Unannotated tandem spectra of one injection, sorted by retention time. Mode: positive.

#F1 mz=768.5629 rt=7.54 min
133.1061 39 | 137.1371 34 | 146.9797 81 | 164.0082 207 | 184.0708 1000 | 185.0739 37 | 192.0020 40 | 192.9963 35 | 339.2974 49 | 341.3036 45 | 478.3145 35 | 492.8647 36 | 523.3853 42 | 599.5082 50 | 605.5123 63 | 605.5520 86 | 625.5555 35 | 627.4975 105 | 627.5276 124 | 628.5338 107 | 711.4926 35 | 725.4958 62 | 725.5481 45 | 766.5538 59

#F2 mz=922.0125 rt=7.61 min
146.9815 128 | 226.9551 41 | 301.0939 39 | 325.0000 81 | 578.5351 54 | 599.5024 42 | 601.8271 42 | 723.4909 39 | 749.5187 58 | 782.5497 62 | 783.5507 45 | 808.5787 57 | 922.0175 1000

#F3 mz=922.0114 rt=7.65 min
146.9807 128 | 226.9516 66 | 301.1311 40 | 327.2203 73 | 328.2232 44 | 488.0179 40 | 502.3023 47 | 782.5510 56 | 783.5725 69 | 808.5588 43 | 808.6086 48 | 922.0134 1000

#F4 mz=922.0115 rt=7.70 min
137.1347 54 | 138.9109 48 | 146.9842 86 | 241.0622 75 | 301.1345 74 | 319.9052 50 | 626.5237 47 | 723.4946 63 | 749.5009 52 | 749.5360 54 | 782.4969 52 | 782.5674 105 | 783.5491 48 | 783.5858 66 | 790.0041 53 | 790.5511 51 | 808.5967 69 | 922.0153 1000

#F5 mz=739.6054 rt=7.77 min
109.0980 42 | 164.0130 100 | 184.0411 44 | 184.0738 402 | 190.0837 39 | 198.8642 47 | 200.9528 42 | 313.2743 42 | 381.1857 43 | 381.2940 1000 | 382.2933 136 | 547.3265 40 | 577.5269 38 | 597.4872 46 | 599.3684 41 | 599.4998 87

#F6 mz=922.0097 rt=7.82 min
146.9813 93 | 226.9575 106 | 301.1416 67 | 599.5084 56 | 632.8000 55 | 677.5186 54 | 723.5059 96 | 728.6473 50 | 749.5168 121 | 782.4462 56 | 782.5791 177 | 783.5034 50 | 783.5518 117 | 784.5614 58 | 808.5839 104 | 922.0078 1000

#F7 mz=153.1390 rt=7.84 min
125.1081 117 | 153.1378 1000

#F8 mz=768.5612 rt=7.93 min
120.9681 126 | 123.1214 37 | 125.0160 48 | 146.9862 110 | 151.1466 58 | 158.9677 49 | 164.0067 308 | 184.0751 1000 | 185.0583 41 | 185.0831 35 | 186.0520 49 | 186.0852 43 | 216.9213 46 | 226.9490 117 | 265.2518 51 | 341.3022 57 | 342.3182 41 | 356.2982 58 | 361.2810 50 | 605.5593 156 | 606.5052 35 | 606.5596 52 | 625.5262 41 | 626.5232 89 | 627.4849 51 | 627.5326 221 | 630.5664 37 | 631.5536 40 | 707.4758 61 | 723.5147 34 | 724.5042 35 | 725.4791 76 | 726.4998 47 | 768.5590 60

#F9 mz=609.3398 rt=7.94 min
109.0972 45 | 119.0810 43 | 200.9497 211 | 266.9782 54 | 283.2671 209 | 284.2492 54 | 336.9288 70 | 408.8866 44 | 609.3404 1000

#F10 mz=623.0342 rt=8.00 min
125.9912 37 | 204.9704 40 | 269.9414 94 | 274.9340 42 | 287.9502 69 | 289.9417 75 | 290.0120 45 | 291.9372 43 | 292.9207 36 | 311.9435 47 | 331.9513 133 | 332.9498 40 | 349.9592 48 | 351.9631 99 | 352.9434 43 | 353.9534 61 | 373.9600 52 | 391.9753 42 | 393.9670 262 | 395.9664 42 | 413.9790 152 | 414.9796 39 | 415.9699 136 | 416.9686 40 | 455.9876 228 | 456.9968 53 | 457.9766 79 | 475.9918 180 | 477.9880 412 | 478.9846 48 | 540.0068 1000 | 541.0103 125 | 558.0168 311 | 559.0153 51 | 602.0222 39 | 623.0292 745

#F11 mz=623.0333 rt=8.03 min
125.9934 63 | 204.9765 82 | 245.9375 59 | 247.9328 61 | 248.9801 47 | 269.9323 71 | 274.9346 53 | 287.9520 113 | 289.9439 127 | 290.9309 44 | 291.9376 69 | 329.9535 61 | 331.9195 53 | 331.9546 203 | 351.9587 107 | 353.9482 70 | 371.9669 53 | 373.9635 45 | 391.9755 69 | 393.9714 287 | 395.9661 77 | 413.9712 228 | 415.9758 233 | 416.9631 44 | 455.9883 229 | 457.9717 78 | 475.9908 246 | 477.9883 401 | 478.9768 66 | 479.0092 50 | 539.8864 71 | 540.0051 1000 | 541.0090 185 | 558.0173 313 | 559.0260 79 | 623.0329 984

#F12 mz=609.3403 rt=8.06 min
200.9332 34 | 200.9557 104 | 203.0917 25 | 283.2160 33 | 283.2580 140 | 284.2709 34 | 329.2460 39 | 336.9052 23 | 607.2639 38 | 607.3136 78 | 609.3429 1000

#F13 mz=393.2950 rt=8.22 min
124.9982 46 | 184.0726 99 | 264.2686 67 | 274.2236 37 | 281.1781 128 | 355.1814 40 | 391.2436 37 | 393.2947 1000

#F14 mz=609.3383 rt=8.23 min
200.9516 280 | 208.8210 39 | 223.0603 61 | 225.0411 124 | 236.1676 40 | 283.2607 301 | 284.2641 106 | 285.0089 53 | 285.2578 42 | 299.0541 69 | 336.9400 51 | 355.0797 48 | 371.1065 78 | 393.2613 72 | 393.2946 127 | 607.3282 65 | 607.4720 77 | 609.3421 1000

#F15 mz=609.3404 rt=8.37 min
158.9647 142 | 198.8648 46 | 200.9512 389 | 216.9222 62 | 226.9501 63 | 270.9467 48 | 283.2613 411 | 284.1845 46 | 284.2647 46 | 311.3032 72 | 336.9160 75 | 607.3785 61 | 607.4619 47 | 609.3372 1000

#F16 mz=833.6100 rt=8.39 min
121.1024 28 | 125.0009 40 | 146.9818 224 | 147.9791 30 | 164.9889 26 | 176.0761 21 | 184.0728 1000 | 185.0750 98 | 186.0724 32 | 216.9115 41 | 313.2686 22 | 336.9244 22 | 490.2536 27 | 491.2470 23 | 509.2550 26 | 577.5081 23 | 627.5464 21 | 649.5126 52 | 650.4872 37 | 650.5508 33 | 651.5297 110 | 652.5447 52 | 652.6000 66 | 653.5446 58 | 768.5809 22 | 773.4684 23 | 773.5122 29 | 773.5610 26 | 774.5231 28 | 775.5275 43 | 776.4626 31 | 776.6073 24 | 777.6211 40

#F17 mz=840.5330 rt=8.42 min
95.0851 32 | 146.9785 216 | 184.0735 1000 | 185.0743 65 | 200.9500 59 | 214.9460 40 | 216.9243 43 | 226.9104 40 | 226.9449 133 | 227.9562 37 | 234.9197 32 | 326.8957 32 | 336.9215 40 | 362.9199 51 | 368.8878 50 | 503.3058 37 | 506.3469 32 | 564.8244 35 | 577.5139 68 | 599.4034 41 | 599.4388 32 | 599.4982 82 | 600.5016 49 | 653.5529 41 | 653.6224 33 | 654.5526 45 | 655.5453 57 | 657.5731 32 | 723.5142 70 | 724.4683 59 | 782.4703 38 | 782.5599 180 | 783.3823 35 | 783.5248 71 | 784.5289 33 | 837.5788 35

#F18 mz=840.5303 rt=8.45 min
119.0747 31 | 146.9827 349 | 158.9664 64 | 184.0728 1000 | 185.0750 52 | 216.9218 36 | 226.9451 130 | 264.0209 52 | 310.9314 32 | 362.9325 66 | 376.8123 32 | 418.3361 31 | 470.8466 36 | 577.4887 54 | 578.5183 69 | 597.4825 46 | 599.4456 38 | 599.4907 92 | 600.4728 34 | 600.5176 47 | 625.5354 36 | 651.5420 38 | 653.4246 31 | 653.5372 35 | 654.5546 31 | 723.5011 107 | 724.4916 54 | 777.5827 33 | 778.5655 38 | 780.5115 51 | 782.5787 172 | 783.5317 72 | 783.5779 56 | 785.4955 32 | 809.5645 33 | 837.6577 39

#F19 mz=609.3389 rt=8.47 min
158.9593 27 | 200.9519 266 | 216.9233 49 | 226.9531 63 | 270.9694 25 | 276.1096 25 | 283.2596 202 | 284.2681 49 | 607.3270 29 | 609.3340 1000

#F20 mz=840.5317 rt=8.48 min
120.1015 31 | 125.0005 77 | 134.9921 41 | 146.9805 396 | 158.9545 38 | 164.9897 58 | 184.0737 1000 | 185.0797 96 | 216.9287 36 | 226.9448 107 | 242.9383 37 | 264.0241 44 | 292.9623 31 | 316.8612 32 | 358.7717 31 | 360.9405 34 | 362.9390 40 | 376.0178 31 | 575.5230 30 | 577.5120 45 | 599.5055 82 | 653.5538 32 | 654.5574 38 | 655.5641 40 | 723.4722 107 | 723.5072 79 | 724.5119 31 | 751.5175 32 | 777.5975 49 | 780.5687 48 | 781.6210 36 | 782.4504 31 | 782.5628 182 | 783.5663 78 | 784.5379 32 | 840.5333 45

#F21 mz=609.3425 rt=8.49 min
120.9893 19 | 123.1204 20 | 135.0042 60 | 144.1343 20 | 158.9669 24 | 192.1474 21 | 198.8456 18 | 200.9504 189 | 202.9887 29 | 208.8984 32 | 255.2324 54 | 283.2635 226 | 284.2650 30 | 311.2986 45 | 312.1020 20 | 336.9308 35 | 393.2793 24 | 607.3217 36 | 609.3378 1000

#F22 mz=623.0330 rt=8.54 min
168.0009 56 | 216.9207 85 | 226.9556 95 | 254.9187 45 | 268.9869 45 | 269.9374 87 | 285.9462 46 | 287.9411 57 | 289.9445 153 | 290.9255 66 | 291.9432 91 | 309.9514 52 | 329.9543 89 | 331.9471 152 | 351.9643 113 | 353.9518 77 | 354.9542 53 | 373.9663 51 | 393.9366 90 | 393.9745 232 | 395.9647 55 | 413.9648 121 | 415.9766 197 | 416.9667 42 | 455.9790 220 | 457.9777 73 | 475.9926 246 | 477.9925 396 | 478.9807 48 | 494.0050 44 | 540.0059 1000 | 541.0001 121 | 558.0182 355 | 559.0255 42 | 602.0295 43 | 623.0331 710

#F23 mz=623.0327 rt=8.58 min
125.9914 57 | 216.9187 106 | 226.9514 60 | 245.9394 75 | 267.9429 48 | 269.9289 65 | 287.9453 64 | 289.9469 49 | 290.9347 65 | 291.9452 64 | 311.9432 47 | 329.9529 47 | 331.9487 164 | 332.9420 52 | 349.9727 44 | 351.9598 105 | 352.9386 56 | 353.9599 74 | 354.9487 50 | 373.9689 52 | 393.9116 62 | 393.9731 361 | 395.9636 65 | 413.9761 159 | 415.9743 176 | 455.9886 262 | 457.9799 97 | 475.9939 375 | 477.9186 70 | 477.9907 458 | 478.9861 62 | 494.0140 61 | 540.0056 998 | 541.0041 170 | 558.0103 344 | 623.0341 1000

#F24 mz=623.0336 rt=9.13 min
158.9543 63 | 204.9752 54 | 206.8967 85 | 216.9246 196 | 218.9230 97 | 226.9511 280 | 245.9279 58 | 250.9158 62 | 268.9833 70 | 269.9105 61 | 269.9383 79 | 285.9521 53 | 287.9576 49 | 288.9504 108 | 289.9475 131 | 290.9290 63 | 311.9483 68 | 331.9547 73 | 333.9420 59 | 351.9528 112 | 391.9716 60 | 393.9698 160 | 413.9147 59 | 413.9710 151 | 415.9852 131 | 455.9854 357 | 457.9721 62 | 475.9887 169 | 477.9853 416 | 480.0032 66 | 539.9191 122 | 540.0072 920 | 540.9310 64 | 541.0087 141 | 558.0220 292 | 623.0335 1000

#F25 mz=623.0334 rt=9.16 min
125.9915 68 | 135.0101 59 | 158.9630 151 | 175.0291 69 | 176.0659 62 | 216.9215 283 | 218.9215 68 | 226.9486 292 | 270.9847 61 | 289.9356 110 | 290.0285 66 | 294.9407 64 | 310.9338 62 | 329.9620 78 | 331.9491 124 | 332.9370 55 | 333.9419 79 | 351.9559 124 | 353.9606 74 | 354.9412 60 | 391.9688 67 | 393.9674 262 | 413.9762 270 | 415.9714 211 | 433.9875 54 | 455.9849 189 | 457.9855 108 | 475.9002 65 | 475.9922 274 | 477.9850 364 | 478.9672 77 | 540.0027 1000 | 540.9847 79 | 541.0151 103 | 558.0198 327 | 623.0303 742

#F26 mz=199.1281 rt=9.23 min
98.0496 47 | 123.0370 64 | 153.0457 84 | 154.0536 96 | 165.0881 45 | 169.0372 160 | 169.0814 186 | 170.0576 48 | 181.1152 1000 | 182.1153 128

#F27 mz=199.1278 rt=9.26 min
114.9469 62 | 129.0341 59 | 153.0831 101 | 154.0539 72 | 155.1366 54 | 156.0316 54 | 165.0741 55 | 169.0436 204 | 169.0751 174 | 181.1150 1000 | 182.1163 90 | 197.1142 63

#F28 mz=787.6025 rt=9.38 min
120.9680 26 | 134.9984 34 | 159.0616 24 | 184.0737 1000 | 185.0738 150 | 190.0371 25 | 206.8924 38 | 216.8441 24 | 216.8902 45 | 216.9221 191 | 218.9037 46 | 226.9538 135 | 250.9206 24 | 258.8200 41 | 264.8429 31 | 274.8807 28 | 312.0340 54 | 324.8103 23 | 336.9206 23 | 342.8791 44 | 354.8884 24 | 380.7552 30 | 390.7961 25 | 400.8292 48 | 578.5165 25

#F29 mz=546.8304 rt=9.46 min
148.9368 62 | 158.9648 245 | 193.0114 517 | 194.0295 63 | 206.8931 147 | 208.8701 50 | 208.8905 84 | 210.8983 83 | 211.0257 92 | 216.8794 100 | 216.9225 1000 | 218.9179 205 | 226.9531 317 | 235.1210 51 | 282.9834 57 | 286.0392 54 | 305.1371 631 | 306.1182 107 | 306.1429 167 | 323.1354 117 | 544.5242 55

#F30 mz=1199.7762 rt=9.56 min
226.9538 17 | 270.9808 16 | 619.2660 17 | 729.2190 20 | 786.3651 16 | 1197.7747 19 | 1199.7744 1000

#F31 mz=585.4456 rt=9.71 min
105.0604 42 | 158.0145 44 | 158.9660 120 | 175.0363 53 | 195.0616 45 | 196.8736 44 | 198.1297 46 | 198.9722 46 | 200.9518 61 | 208.8786 45 | 216.9272 48 | 226.9570 107 | 248.8834 52 | 250.9614 55 | 251.8711 41 | 256.8177 42 | 256.9544 55 | 264.8518 45 | 299.1268 47 | 333.1649 52 | 343.2004 55 | 383.1026 46 | 529.2555 43 | 529.3705 90 | 585.4478 1000

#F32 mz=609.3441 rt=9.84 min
134.9969 277 | 148.9404 108 | 149.0413 136 | 158.9652 183 | 167.0574 202 | 198.8619 240 | 200.9510 1000 | 202.9944 111 | 204.0566 171 | 216.9208 274 | 218.9213 127 | 221.0540 107 | 226.9557 381 | 239.0943 635 | 255.2219 160 | 261.8571 119 | 266.8515 140 | 266.9959 108 | 270.9728 161 | 280.9948 122 | 283.2657 392 | 284.2672 132 | 285.0047 287 | 299.0353 152 | 299.0671 172 | 300.0591 113 | 354.9610 114 | 355.0325 140 | 355.0749 284 | 356.0306 108 | 359.0300 124 | 373.0840 138 | 415.0218 113 | 607.2695 254 | 607.3477 160 | 607.5131 204

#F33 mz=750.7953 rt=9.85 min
128.9362 54 | 158.9579 193 | 200.9510 67 | 208.8963 104 | 216.9242 1000 | 218.9143 321 | 225.0965 50 | 226.9510 694 | 270.9402 58 | 270.9724 130 | 284.9106 124 | 294.9255 67 | 311.2975 53 | 342.8457 53 | 346.8304 53 | 352.8864 84 | 352.9256 59 | 355.0224 54 | 404.9097 59 | 410.8321 104 | 412.8649 50 | 420.8338 52 | 437.1744 54 | 538.8167 53 | 559.4661 63 | 559.5219 84 | 615.5808 50 | 709.3864 95

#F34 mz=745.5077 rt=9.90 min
134.9967 48 | 162.0488 58 | 198.8430 46 | 200.9487 131 | 216.9243 147 | 218.9164 88 | 218.9985 46 | 225.1149 48 | 226.9542 101 | 270.9509 59 | 270.9807 54 | 276.8807 42 | 296.9930 44 | 336.9243 59 | 367.0995 41 | 386.9300 52 | 390.2865 42 | 414.8500 55 | 607.4492 59 | 685.2700 43 | 685.4391 1000 | 686.4247 534 | 687.2911 40 | 687.3862 40 | 687.4424 133

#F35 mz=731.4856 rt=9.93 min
136.0052 24 | 158.9662 59 | 175.0289 38 | 216.9213 105 | 218.9168 49 | 226.9490 165 | 268.9600 23 | 270.9698 57 | 294.9020 26 | 331.1310 38 | 410.8381 26 | 495.2706 58 | 496.2615 25 | 551.3131 35 | 551.3499 31 | 608.4031 26 | 663.4610 27 | 685.4366 55 | 686.2921 28 | 686.4305 466 | 687.1608 29 | 687.4415 1000 | 688.3006 29 | 688.4406 235

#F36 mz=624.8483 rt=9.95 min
158.9647 253 | 162.0491 29 | 176.0652 53 | 191.0566 21 | 200.9528 33 | 204.9809 40 | 216.9227 249 | 218.9170 124 | 226.9490 294 | 243.9454 22 | 290.9345 36 | 329.9582 29 | 331.9526 35 | 336.9371 33 | 353.9440 24 | 373.9556 24 | 393.9663 28 | 413.9753 35 | 415.9711 29 | 416.9449 23 | 455.8621 21 | 455.9931 33 | 475.9902 58 | 477.0002 27 | 477.9932 71 | 478.9881 22 | 493.9831 29 | 540.0109 179 | 541.0109 29 | 557.9852 65 | 558.0351 43 | 559.2949 25 | 621.3793 31 | 621.9436 157 | 622.0225 1000 | 623.0366 198

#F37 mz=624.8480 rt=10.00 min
99.9919 33 | 107.9564 38 | 158.9653 342 | 176.0621 54 | 204.9803 35 | 216.9243 510 | 218.9221 158 | 226.9520 831 | 227.9615 36 | 283.2646 53 | 286.0325 34 | 286.9735 47 | 289.9360 47 | 296.0104 41 | 311.2684 35 | 354.9406 38 | 393.9343 72 | 393.9615 63 | 394.9493 64 | 395.9450 33 | 411.9785 36 | 412.8327 47 | 413.9850 41 | 415.9631 42 | 475.9576 42 | 476.0112 37 | 477.9819 151 | 539.9171 33 | 540.0059 227 | 540.9807 34 | 541.0211 34 | 558.0157 65 | 621.8607 59 | 622.0215 1000 | 622.9381 68 | 623.0388 169

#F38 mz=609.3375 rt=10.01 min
132.9911 49 | 134.9998 100 | 158.9646 94 | 192.9598 50 | 200.9508 597 | 216.9186 63 | 226.9418 57 | 270.9775 172 | 283.2603 207 | 284.2604 50 | 289.1448 43 | 311.2984 47 | 336.8925 42 | 438.9713 44 | 475.2345 42 | 607.3260 78 | 607.4602 60 | 609.3398 1000

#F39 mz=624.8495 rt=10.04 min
158.9377 29 | 158.9642 238 | 170.9730 29 | 176.0629 30 | 216.8842 48 | 216.9231 528 | 217.0798 30 | 217.9311 29 | 218.9217 168 | 226.9514 453 | 227.9547 27 | 253.0931 28 | 267.9369 26 | 294.9426 34 | 297.2729 25 | 329.9647 33 | 351.9507 27 | 352.8963 41 | 352.9323 25 | 353.9379 28 | 393.8960 31 | 393.9663 45 | 413.9818 33 | 415.9636 42 | 477.9851 66 | 539.9410 37 | 540.0082 153 | 541.0148 26 | 542.0052 32 | 557.9283 26 | 558.0178 78 | 621.9020 50 | 622.0320 1000 | 622.4251 33 | 622.9722 49 | 623.0403 173

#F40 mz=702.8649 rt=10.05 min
128.9550 22 | 158.9649 429 | 175.0205 21 | 176.0396 29 | 176.0583 55 | 216.9260 94 | 218.9115 37 | 226.9499 1000 | 227.9478 24 | 243.9352 31 | 294.9305 47 | 295.0894 22 | 325.1147 22 | 339.1405 22 | 362.9277 141 | 373.0107 26 | 373.2345 24 | 430.9131 32 | 434.9067 25 | 438.9015 25 | 497.2006 22 | 645.1769 22

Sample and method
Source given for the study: animalia
Instrument: maXis
Preparation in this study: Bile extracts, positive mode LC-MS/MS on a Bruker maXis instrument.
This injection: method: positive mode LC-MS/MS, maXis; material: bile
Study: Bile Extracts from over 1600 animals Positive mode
